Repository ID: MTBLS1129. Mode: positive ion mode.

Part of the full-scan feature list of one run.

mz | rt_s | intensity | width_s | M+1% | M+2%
362.887 | 151 | 3.2e4 | 3 | - | -
88.952 | 151 | 2.7e4 | 1 | - | -
316.053 | 151 | 2.6e4 | 1 | - | -
198.939 | 151 | 2.0e4 | 2 | - | -
267.173 | 151 | 2.1e4 | 2 | - | -
407.220 | 152 | 7.3e4 | 2 | 18 | 5
510.585 | 152 | 4.4e5 | 2 | 75 | -
523.234 | 152 | 5.1e4 | 2 | 73 | -
765.368 | 152 | 4.6e4 | 2 | 81 | -
392.677 | 152 | 4.3e4 | 2 | 35 | -
392.930 | 152 | 3.4e4 | 2 | - | -
130.159 | 153 | 1.1e5 | 2 | 9 | -
349.184 | 153 | 8.9e4 | 2 | 13 | 2
344.228 | 153 | 2.7e4 | 2 | 12 | -
327.201 | 154 | 3.9e4 | 2 | 14 | -
229.133 | 155 | 4.0e4 | 2 | 17 | 2
153.997 | 155 | 3.0e4 | 2 | - | -
172.006 | 155 | 3.0e4 | 2 | - | -
255.952 | 155 | 2.2e4 | 2 | 17 | -
316.212 | 157 | 2.5e5 | 2 | 13 | 2
207.149 | 157 | 3.2e4 | 2 | 13 | -
516.777 | 157 | 7.4e4 | 2 | 45 | -
357.503 | 157 | 2.5e4 | 2 | 47 | -
393.208 | 160 | 7.5e4 | 2 | 14 | 6
388.253 | 160 | 5.2e4 | 2 | 15 | -
371.226 | 160 | 2.7e4 | 2 | 16 | -
543.615 | 161 | 2.0e4 | 2 | 81 | -
432.278 | 165 | 6.9e4 | 3 | 16 | -
437.235 | 165 | 6.5e4 | 2 | 16 | -
397.227 | 167 | 2.8e4 | 2 | 44 | -
248.223 | 167 | 1.3e5 | 2 | 11 | -
609.294 | 168 | 2.0e4 | 2 | 34 | 8
476.305 | 170 | 6.1e4 | 2 | 17 | 3
481.261 | 170 | 4.4e4 | 2 | 17 | -
235.181 | 171 | 4.1e5 | 2 | 12 | 1
393.200 | 172 | 6.1e4 | 3 | 51 | -
393.204 | 173 | 8.2e4 | 2 | 38 | -
393.452 | 173 | 7.1e4 | 2 | - | -
523.932 | 173 | 4.1e4 | 2 | 89 | -
520.331 | 175 | 4.5e4 | 2 | 19 | -
525.286 | 175 | 2.8e4 | 2 | 23 | -
529.398 | 178 | 4.0e5 | 2 | 26 | 4
265.706 | 178 | 6.5e4 | 2 | 16 | -
564.357 | 178 | 3.1e4 | 2 | 21 | 5
441.181 | 179 | 2.7e5 | 2 | 14 | 30
377.184 | 179 | 5.5e4 | 2 | 16 | 28
459.482 | 179 | 8.5e4 | 2 | - | -
459.228 | 179 | 8.1e4 | 2 | 54 | -
611.968 | 179 | 3.1e4 | 2 | 104 | -
214.918 | 181 | 1.1e6 | 1 | - | -
84.959 | 181 | 9.3e5 | 1 | - | -
474.837 | 181 | 2.5e5 | 2 | - | -
186.922 | 181 | 2.0e5 | 1 | - | -
232.928 | 181 | 1.1e5 | 1 | - | -
279.094 | 181 | 6.4e4 | 2 | - | -
298.043 | 181 | 5.7e4 | 2 | - | -
88.952 | 181 | 2.8e4 | 1 | - | -
198.939 | 181 | 2.0e4 | 1 | - | -
179.062 | 182 | 3.3e4 | 2 | 10 | 5
336.166 | 185 | 5.3e4 | 2 | 16 | -
470.761 | 187 | 7.5e4 | 2 | 49 | -
239.088 | 189 | 5.8e4 | 3 | 9 | -
229.139 | 189 | 2.4e4 | 4 | 12 | -
182.191 | 190 | 1.1e6 | 2 | 10 | 1
430.243 | 193 | 2.4e4 | 3 | 23 | -
232.169 | 195 | 2.4e4 | 3 | 15 | -
259.199 | 196 | 2.4e4 | 2 | - | -
744.683 | 199 | 2.0e4 | 4 | - | -
185.114 | 200 | 1.2e5 | 2 | 7 | -
987.730 | 200 | 2.5e4 | 2 | 14 | -
987.478 | 200 | 2.3e4 | 2 | 95 | -
536.281 | 201 | 2.3e4 | 2 | 55 | -
240.150 | 201 | 2.0e4 | 2 | - | -
425.190 | 204 | 3.5e6 | 2 | 20 | 46
425.396 | 204 | 2.0e5 | 2 | 18 | 26
447.171 | 204 | 2.0e5 | 2 | 14 | 31
425.561 | 204 | 7.8e4 | 2 | 34 | 18
871.346 | 204 | 4.9e4 | 2 | 36 | 80
425.666 | 204 | 4.8e4 | 2 | - | -
426.670 | 204 | 2.5e4 | 2 | - | -
411.171 | 207 | 1.6e5 | 2 | 15 | 31
214.918 | 211 | 1.0e6 | 1 | - | -
84.959 | 211 | 9.1e5 | 1 | - | -
186.923 | 211 | 2.0e5 | 2 | - | -
344.877 | 211 | 1.8e5 | 2 | - | -
232.928 | 211 | 9.6e4 | 1 | - | -
425.184 | 211 | 6.6e4 | 1 | - | -
279.094 | 211 | 5.1e4 | 2 | 13 | -
298.042 | 211 | 4.5e4 | 2 | 16 | -
362.888 | 211 | 2.9e4 | 1 | - | -
167.012 | 211 | 2.2e4 | 236 | - | -
125.987 | 212 | 2.1e5 | 250 | - | -
171.151 | 213 | 4.4e5 | 2 | 7 | -
218.212 | 213 | 9.2e4 | 2 | 11 | -
193.131 | 213 | 4.8e4 | 2 | - | -
646.576 | 218 | 1.4e5 | 2 | 41 | -
646.327 | 218 | 8.9e4 | 2 | 124 | -
861.428 | 218 | 3.2e4 | 2 | 154 | -
656.060 | 218 | 2.0e4 | 2 | 50 | -
696.705 | 221 | 2.1e4 | 3 | 125 | -
142.976 | 225 | 3.8e4 | 263 | - | -
342.264 | 227 | 9.8e4 | 2 | 15 | -
97.991 | 227 | 5.6e4 | 190 | - | -
353.230 | 232 | 5.5e4 | 3 | 19 | 3
393.224 | 232 | 2.8e4 | 3 | 19 | -
317.210 | 232 | 2.3e4 | 3 | 21 | -
214.918 | 241 | 9.2e5 | 1 | - | -
84.959 | 241 | 8.1e5 | 1 | - | -
186.922 | 241 | 1.8e5 | 1 | - | -
344.877 | 241 | 1.7e5 | 2 | - | -
232.928 | 241 | 8.8e4 | 1 | - | -
279.094 | 241 | 4.7e4 | 1 | 17 | -
298.042 | 241 | 4.1e4 | 2 | - | -
241.979 | 241 | 2.4e4 | 1 | - | -
246.241 | 256 | 1.4e5 | 2 | 13 | 1
187.127 | 256 | 3.9e5 | 2 | 9 | 3
470.136 | 256 | 2.6e4 | 3 | 24 | 87
435.167 | 257 | 2.3e5 | 3 | 19 | 47
479.142 | 257 | 4.0e4 | 4 | 18 | 106
261.110 | 259 | 6.4e4 | 3 | - | -
199.180 | 261 | 1.7e5 | 2 | 10 | -
221.163 | 261 | 2.2e4 | 3 | - | -
261.110 | 264 | 1.7e5 | 3 | 11 | -
158.026 | 269 | 2.9e4 | 324 | - | -
214.918 | 271 | 1.1e6 | 1 | - | -
84.959 | 271 | 9.6e5 | 1 | - | -
186.923 | 271 | 2.1e5 | 3 | - | -
232.928 | 271 | 1.0e5 | 1 | - | -
279.093 | 271 | 5.4e4 | 1 | - | -
298.044 | 271 | 4.8e4 | 2 | - | -
362.886 | 271 | 2.9e4 | 2 | - | -
241.979 | 271 | 2.9e4 | 1 | - | -
88.951 | 271 | 2.6e4 | 2 | - | -
158.154 | 279 | 1.3e5 | 3 | 8 | -
130.966 | 284 | 3.3e4 | 182 | - | -
292.150 | 284 | 2.0e4 | 3 | 15 | -
309.131 | 291 | 3.6e4 | 3 | 13 | -
275.277 | 294 | 5.4e4 | 2 | 9 | -
299.183 | 294 | 3.2e4 | 3 | 14 | -
414.300 | 294 | 2.3e4 | 3 | 26 | 6
230.246 | 295 | 2.7e4 | 3 | 15 | -
290.270 | 297 | 8.6e4 | 2 | 15 | 1
214.918 | 301 | 1.1e6 | 1 | - | -
84.959 | 301 | 9.1e5 | 1 | - | -
344.877 | 301 | 1.9e5 | 1 | - | -
232.928 | 301 | 1.0e5 | 1 | - | -
279.094 | 301 | 5.6e4 | 1 | - | -
298.043 | 301 | 4.2e4 | 1 | - | -
88.951 | 301 | 2.3e4 | 2 | - | -
414.300 | 301 | 2.5e4 | 3 | 26 | -
200.236 | 303 | 3.0e4 | 3 | 15 | -
491.228 | 306 | 1.5e5 | 3 | 20 | 50
215.158 | 306 | 1.3e5 | 3 | 10 | -
535.205 | 306 | 4.8e4 | 3 | 21 | 107
242.285 | 307 | 2.0e5 | 3 | - | -
214.252 | 309 | 3.5e4 | 3 | - | -
230.246 | 313 | 2.4e4 | 3 | - | -
174.128 | 319 | 4.8e4 | 3 | 12 | -
387.322 | 319 | 4.7e4 | 3 | 21 | 3
437.192 | 325 | 2.1e4 | 3 | 23 | 5
429.368 | 326 | 2.2e4 | 3 | 24 | -
459.247 | 327 | 4.5e5 | 3 | 19 | 3
475.221 | 327 | 1.1e5 | 3 | 19 | 7
238.109 | 327 | 2.0e4 | 3 | 23 | -
413.337 | 328 | 6.4e4 | 3 | 21 | 3
302.305 | 329 | 3.2e4 | 3 | 20 | -
214.918 | 331 | 9.2e5 | 1 | - | -
84.959 | 331 | 7.9e5 | 1 | - | -
474.837 | 331 | 2.0e5 | 1 | - | -
344.877 | 331 | 1.7e5 | 2 | 0 | -
232.928 | 331 | 8.5e4 | 1 | - | -
279.095 | 331 | 4.8e4 | 2 | - | -
298.043 | 331 | 3.3e4 | 1 | - | -
362.888 | 331 | 2.6e4 | 2 | - | -
354.284 | 337 | 8.3e4 | 3 | 15 | -
359.239 | 337 | 7.5e4 | 3 | 14 | 3
337.105 | 337 | 1.4e5 | 3 | 14 | 2
263.201 | 338 | 1.1e5 | 3 | 15 | 1
289.143 | 344 | 1.6e5 | 3 | 13 | 2
149.059 | 344 | 2.0e4 | 3 | 10 | -
255.193 | 350 | 4.9e4 | 3 | - | -
299.218 | 351 | 3.8e4 | 3 | 15 | -
214.918 | 361 | 9.1e5 | 1 | 4 | -
84.959 | 361 | 7.8e5 | 1 | - | -
232.928 | 361 | 8.7e4 | 2 | - | -
195.974 | 361 | 6.4e4 | 3 | - | -
279.093 | 361 | 4.7e4 | 2 | - | -
298.043 | 361 | 3.3e4 | 2 | - | -
362.887 | 361 | 2.7e4 | 2 | - | -
88.951 | 361 | 2.0e4 | 2 | - | -
520.337 | 361 | 3.4e4 | 3 | 24 | 5
97.990 | 364 | 3.5e4 | 55 | - | -
496.339 | 370 | 2.0e5 | 3 | 20 | 3
279.233 | 370 | 1.5e5 | 3 | 15 | 2
267.648 | 370 | 3.2e4 | 3 | - | -
104.106 | 370 | 2.8e4 | 4 | 6 | -
291.231 | 371 | 2.4e4 | 3 | 20 | -
81.520 | 371 | 2.5e4 | 227 | - | -
303.231 | 374 | 5.4e4 | 4 | 19 | -
269.210 | 376 | 1.2e5 | 2 | 14 | 2
752.511 | 376 | 5.7e4 | 3 | 35 | 8
313.233 | 376 | 1.3e5 | 3 | 14 | 1
357.260 | 377 | 2.8e4 | 3 | 18 | -
713.441 | 377 | 2.8e4 | 4 | 34 | 8
708.487 | 377 | 1.5e5 | 3 | 31 | 6
454.291 | 377 | 4.2e4 | 3 | 22 | -
664.462 | 378 | 2.5e5 | 3 | 30 | 6
669.416 | 378 | 4.8e4 | 4 | 28 | 6
104.108 | 378 | 1.2e5 | 5 | 5 | -
496.339 | 379 | 2.3e6 | 3 | 21 | 2
518.322 | 379 | 3.3e5 | 3 | 18 | 3
267.648 | 379 | 3.2e5 | 3 | 21 | -
496.567 | 379 | 1.1e5 | 3 | 16 | -
580.292 | 379 | 7.1e4 | 3 | - | -
496.744 | 379 | 4.0e4 | 3 | 14 | -
276.650 | 379 | 3.7e4 | 4 | 30 | -
515.316 | 379 | 3.2e4 | 2 | 56 | -
309.623 | 379 | 3.0e4 | 3 | 32 | -
496.854 | 379 | 2.2e4 | 2 | - | -
478.328 | 379 | 2.0e4 | 3 | 27 | -
620.435 | 379 | 3.8e5 | 3 | 26 | 5
625.389 | 379 | 6.5e4 | 4 | 27 | 6
576.409 | 380 | 4.4e5 | 4 | 25 | 4
581.364 | 380 | 8.6e4 | 4 | 27 | 5
400.340 | 381 | 2.9e4 | 3 | 26 | -
515.355 | 381 | 2.2e4 | 3 | - | -
532.383 | 381 | 3.9e5 | 4 | 23 | 3
537.338 | 381 | 1.2e5 | 4 | 24 | 4
488.357 | 382 | 2.4e5 | 4 | 21 | 3
471.330 | 382 | 2.8e4 | 4 | - | -
493.312 | 382 | 1.9e5 | 4 | 21 | 3
421.230 | 382 | 4.7e4 | 3 | 16 | -
516.384 | 382 | 2.1e4 | 4 | 26 | -
449.286 | 382 | 1.9e5 | 4 | 19 | 3
444.332 | 382 | 1.1e5 | 4 | 21 | 3
427.305 | 382 | 3.3e4 | 4 | - | -
472.361 | 382 | 3.0e4 | 4 | 27 | 5
405.261 | 383 | 2.1e5 | 4 | 18 | 2
383.278 | 383 | 2.5e4 | 4 | - | -
361.235 | 383 | 1.4e5 | 4 | 17 | 2
317.207 | 383 | 2.5e4 | 4 | 18 | -
428.331 | 383 | 2.5e4 | 5 | 24 | -
480.307 | 386 | 2.5e4 | 3 | 22 | -
426.358 | 387 | 5.3e4 | 3 | 23 | -
522.355 | 388 | 2.6e5 | 4 | 20 | 3
280.653 | 388 | 4.4e4 | 4 | 25 | -
438.297 | 388 | 9.1e5 | 3 | 16 | 2
238.627 | 388 | 5.2e4 | 3 | 22 | -
438.511 | 388 | 4.2e4 | 3 | 6 | -
476.245 | 388 | 3.3e4 | 4 | 20 | -
433.200 | 388 | 3.0e4 | 3 | 19 | -
460.279 | 389 | 5.4e4 | 3 | 19 | -
104.106 | 389 | 5.3e4 | 6 | 5 | -
544.337 | 389 | 2.7e4 | 3 | 25 | -
482.357 | 389 | 2.9e4 | 4 | 23 | 4
480.342 | 390 | 1.3e5 | 4 | 20 | -
259.651 | 390 | 2.1e4 | 2 | 28 | -
214.918 | 391 | 9.2e5 | 2 | - | -
84.959 | 391 | 7.6e5 | 1 | - | -
344.877 | 391 | 1.6e5 | 1 | - | -
232.928 | 391 | 9.3e4 | 2 | - | -
298.042 | 391 | 3.2e4 | 2 | - | -
383.203 | 393 | 1.8e5 | 3 | 15 | 2
411.094 | 393 | 2.7e4 | 3 | 31 | 20
486.293 | 397 | 2.4e4 | 4 | 21 | -
459.219 | 397 | 2.1e4 | 4 | - | -
464.315 | 397 | 4.1e5 | 4 | 17 | 3
251.632 | 397 | 2.4e4 | 4 | 25 | -
508.373 | 398 | 5.5e4 | 3 | 22 | -
506.361 | 398 | 2.4e4 | 4 | 26 | -
854.582 | 399 | 2.9e4 | 4 | 42 | -
810.555 | 400 | 4.1e4 | 4 | 38 | 12
766.529 | 401 | 4.2e4 | 4 | 37 | 9
722.504 | 402 | 4.2e4 | 4 | 34 | 8
283.223 | 402 | 9.2e4 | 4 | 14 | 2
327.250 | 402 | 1.5e5 | 4 | 14 | 2
228.233 | 403 | 2.6e4 | 3 | - | -
678.476 | 403 | 3.0e4 | 4 | 36 | 9
452.313 | 404 | 2.2e4 | 5 | 20 | -
634.453 | 404 | 2.7e4 | 4 | 37 | 7
590.425 | 406 | 2.6e4 | 4 | 27 | 6
452.312 | 411 | 2.3e4 | 4 | 22 | -
524.372 | 415 | 3.6e4 | 3 | 23 | 5
309.204 | 418 | 2.3e4 | 3 | 16 | -
425.215 | 420 | 2.4e5 | 3 | 15 | 2
214.918 | 421 | 9.5e5 | 1 | - | -
84.959 | 421 | 7.9e5 | 1 | - | -
232.928 | 421 | 9.6e4 | 1 | - | -
279.093 | 421 | 4.7e4 | 1 | 12 | -
298.042 | 421 | 3.1e4 | 2 | - | -
482.326 | 422 | 2.4e5 | 4 | 18 | 3
504.305 | 422 | 2.9e4 | 4 | 21 | -
524.372 | 423 | 6.1e5 | 3 | 21 | 3
104.106 | 423 | 7.2e4 | 4 | 5 | -
546.354 | 423 | 6.3e4 | 3 | 23 | 4
281.662 | 423 | 5.0e4 | 4 | 28 | -
524.602 | 423 | 2.4e4 | 3 | 5 | -
303.231 | 433 | 5.9e4 | 3 | 18 | -
735.421 | 433 | 3.1e4 | 3 | 40 | 9
252.640 | 433 | 2.2e4 | 2 | - | -
466.328 | 433 | 7.3e5 | 3 | 18 | 2
488.312 | 433 | 6.0e4 | 3 | 23 | 5
466.549 | 433 | 3.4e4 | 3 | 4 | -
526.314 | 435 | 6.4e4 | 9 | 20 | 4
485.112 | 436 | 3.3e4 | 3 | 38 | 26
279.229 | 437 | 2.2e4 | 4 | - | -
735.419 | 444 | 4.7e4 | 3 | 37 | 11
329.246 | 447 | 4.7e5 | 3 | 18 | 2
367.194 | 447 | 8.4e4 | 3 | 20 | 3
385.167 | 447 | 4.1e4 | 3 | 22 | 37
373.211 | 447 | 3.9e4 | 3 | 19 | -
311.236 | 447 | 3.4e4 | 3 | 22 | 4
214.918 | 450 | 9.5e5 | 2 | - | -
84.959 | 450 | 7.6e5 | 1 | - | -
735.398 | 453 | 4.8e5 | 3 | 36 | 12
742.500 | 453 | 2.4e5 | 2 | 35 | 7
714.468 | 453 | 1.9e5 | 2 | 36 | 7
473.193 | 453 | 1.4e5 | 2 | 20 | 4
307.128 | 453 | 4.6e4 | 2 | 14 | -
719.427 | 454 | 3.2e6 | 3 | 42 | 9
719.696 | 454 | 1.5e5 | 3 | 23 | 2
719.910 | 454 | 5.2e4 | 3 | 19 | -
720.045 | 454 | 3.4e4 | 3 | 44 | -
741.403 | 454 | 8.4e4 | 2 | - | -
717.409 | 455 | 7.6e5 | 2 | 38 | -
343.196 | 455 | 1.8e5 | 4 | 16 | -
717.678 | 455 | 2.8e4 | 2 | 12 | -
305.249 | 455 | 2.9e6 | 3 | 22 | 2
287.239 | 455 | 3.5e5 | 3 | - | -
349.211 | 455 | 2.5e5 | 3 | 16 | 2
782.565 | 455 | 2.3e5 | 3 | 36 | 10
361.169 | 455 | 1.8e5 | 4 | 19 | 34
760.586 | 455 | 1.2e5 | 43 | 37 | 7
269.227 | 455 | 1.2e5 | 3 | - | -
808.582 | 455 | 7.8e4 | 3 | 38 | -
305.565 | 455 | 6.8e4 | 3 | - | -
288.239 | 455 | 6.0e4 | 3 | 9 | -
221.154 | 455 | 6.0e4 | 3 | 13 | -
733.380 | 455 | 5.4e4 | 3 | 38 | -
786.599 | 455 | 4.1e4 | 46 | 37 | -
235.169 | 455 | 3.2e4 | 3 | 19 | -
327.215 | 455 | 3.1e4 | 4 | 30 | 15
118.064 | 455 | 2.9e4 | 20 | - | -
359.165 | 455 | 2.5e4 | 4 | 20 | -
725.555 | 455 | 2.3e4 | 3 | 39 | -
306.572 | 455 | 2.3e4 | 2 | - | -
780.551 | 455 | 2.2e4 | 3 | 37 | -
669.417 | 455 | 2.1e4 | 5 | 35 | 11
259.166 | 455 | 2.1e4 | 3 | 20 | -
270.279 | 455 | 2.8e4 | 3 | 18 | -
368.425 | 456 | 5.6e4 | 3 | 25 | 3
282.277 | 457 | 2.7e4 | 5 | 19 | -
331.262 | 459 | 2.8e5 | 2 | 19 | 2
387.181 | 459 | 2.4e4 | 4 | 27 | 34
375.225 | 460 | 4.3e4 | 3 | 22 | -
263.237 | 461 | 4.8e5 | 3 | 14 | 1
782.565 | 461 | 4.2e5 | 3 | 33 | 8
808.582 | 461 | 1.3e5 | 3 | 39 | 15
245.227 | 461 | 1.2e5 | 3 | 16 | -
780.551 | 461 | 3.6e4 | 3 | 41 | -
281.247 | 461 | 3.5e4 | 3 | - | -
727.570 | 461 | 3.1e4 | 3 | 33 | -
756.551 | 461 | 2.9e4 | 3 | 31 | -
337.169 | 461 | 1.6e5 | 4 | 17 | 35
325.212 | 461 | 5.0e4 | 3 | 15 | -
725.554 | 461 | 4.1e4 | 3 | 38 | -
850.552 | 461 | 2.7e4 | 3 | 39 | -
335.165 | 461 | 2.3e4 | 4 | 21 | -
413.266 | 461 | 2.1e4 | 26 | 22 | -
393.199 | 461 | 2.1e4 | 3 | 17 | -
512.504 | 468 | 3.5e4 | 3 | 30 | 5
331.262 | 468 | 3.0e4 | 2 | 20 | -
375.225 | 469 | 2.0e4 | 3 | 22 | -
307.264 | 471 | 6.9e4 | 3 | 17 | 2
90.506 | 471 | 4.6e4 | 26 | - | -
363.182 | 471 | 2.3e4 | 3 | 21 | 36
559.130 | 472 | 2.1e4 | 3 | 44 | 31
139.987 | 474 | 1.2e5 | 26 | - | -
141.983 | 476 | 3.8e4 | 27 | - | -
98.961 | 476 | 2.1e4 | 24 | - | -
389.199 | 480 | 2.6e4 | 3 | 23 | -
333.279 | 480 | 6.3e4 | 3 | 20 | -
377.241 | 480 | 4.4e4 | 3 | 18 | -
125.985 | 480 | 2.8e4 | 1 | - | -
406.328 | 481 | 2.7e5 | 5 | 19 | 2
338.342 | 481 | 1.1e5 | 3 | 20 | 2
540.535 | 481 | 3.7e4 | 3 | 34 | 6
488.357 | 482 | 3.5e4 | 77 | 25 | -
198.185 | 486 | 8.3e4 | 60 | - | -
449.287 | 488 | 5.0e4 | 68 | 22 | -
413.266 | 488 | 3.1e4 | 13 | 24 | -
361.235 | 488 | 2.4e4 | 62 | 23 | -
727.570 | 488 | 2.2e4 | 3 | 40 | 8
725.553 | 488 | 2.2e4 | 3 | 40 | -
782.565 | 489 | 5.9e5 | 3 | 33 | 7
808.582 | 489 | 1.9e5 | 3 | 39 | 12
780.547 | 489 | 4.7e4 | 3 | 38 | -
756.549 | 489 | 3.9e4 | 3 | 37 | -
850.552 | 489 | 3.2e4 | 3 | 41 | 10
265.253 | 489 | 2.4e4 | 4 | 19 | -
